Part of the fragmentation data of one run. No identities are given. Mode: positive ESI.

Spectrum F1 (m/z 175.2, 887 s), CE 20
84.1:100 130.1:26 175.1:28

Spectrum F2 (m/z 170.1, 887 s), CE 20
96.1:100

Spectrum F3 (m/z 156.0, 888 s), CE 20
82.1:11 83.1:25 93.0:15 95.1:13 99.0:14 110.1:100 156.1:10

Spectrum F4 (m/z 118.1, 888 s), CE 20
118.1:100

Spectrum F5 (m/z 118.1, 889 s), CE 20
118.1:100

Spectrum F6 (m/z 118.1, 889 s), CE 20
118.1:100

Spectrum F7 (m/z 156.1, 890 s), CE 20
83.1:27 93.0:17 99.0:10 110.1:100 156.1:11

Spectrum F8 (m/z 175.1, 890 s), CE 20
84.1:100

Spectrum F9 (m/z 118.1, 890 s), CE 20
118.1:100

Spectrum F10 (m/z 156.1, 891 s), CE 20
83.1:18 93.0:11 99.0:9 110.1:100 156.1:9

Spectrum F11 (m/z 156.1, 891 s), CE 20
83.1:14 93.0:13 99.0:13 110.1:100 111.1:10 156.1:11

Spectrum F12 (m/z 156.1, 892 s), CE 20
82.1:11 83.1:25 93.0:13 99.0:11 110.1:100 156.1:14

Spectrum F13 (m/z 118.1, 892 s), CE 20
118.1:100

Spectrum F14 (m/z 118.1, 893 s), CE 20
118.1:100

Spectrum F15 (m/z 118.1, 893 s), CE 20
118.1:100

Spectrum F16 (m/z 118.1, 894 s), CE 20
118.1:100

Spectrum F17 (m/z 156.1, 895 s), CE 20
82.1:10 83.1:20 93.0:15 99.0:9 110.1:100

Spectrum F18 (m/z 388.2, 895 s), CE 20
388.2:100

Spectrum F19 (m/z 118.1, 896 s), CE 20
118.1:100

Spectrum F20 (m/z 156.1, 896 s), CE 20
83.1:30 93.0:24 99.0:13 110.1:100 156.1:12

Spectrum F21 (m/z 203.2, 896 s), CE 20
119.0:100

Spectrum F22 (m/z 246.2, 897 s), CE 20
81.1:21 88.1:26 246.2:100

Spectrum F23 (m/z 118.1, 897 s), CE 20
118.1:100

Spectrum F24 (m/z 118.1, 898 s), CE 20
118.1:100

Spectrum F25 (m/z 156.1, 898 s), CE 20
83.1:26 93.0:12 95.1:10 99.0:13 110.1:100 156.1:16

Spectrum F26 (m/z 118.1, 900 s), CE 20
118.1:100

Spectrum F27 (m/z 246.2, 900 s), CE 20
246.2:100

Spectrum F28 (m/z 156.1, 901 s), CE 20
83.1:26 93.0:15 99.0:20 110.1:100 156.1:10

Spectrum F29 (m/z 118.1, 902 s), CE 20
72.1:31 118.1:100

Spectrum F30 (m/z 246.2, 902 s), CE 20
88.1:30 246.2:100

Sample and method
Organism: Homo sapiens
MS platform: Bruker Impact II QqTOF
This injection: material: serum; method: HILIC; SeQuant ZIC-pHILIC Column; Bruker Impact II QqTOF; clinical group: compensated NAFLD-related cirrhosis; chromatography: HILIC; SeQuant ZIC-pHILIC Column
Title: Cirrhosis-related metabolomics study
Repository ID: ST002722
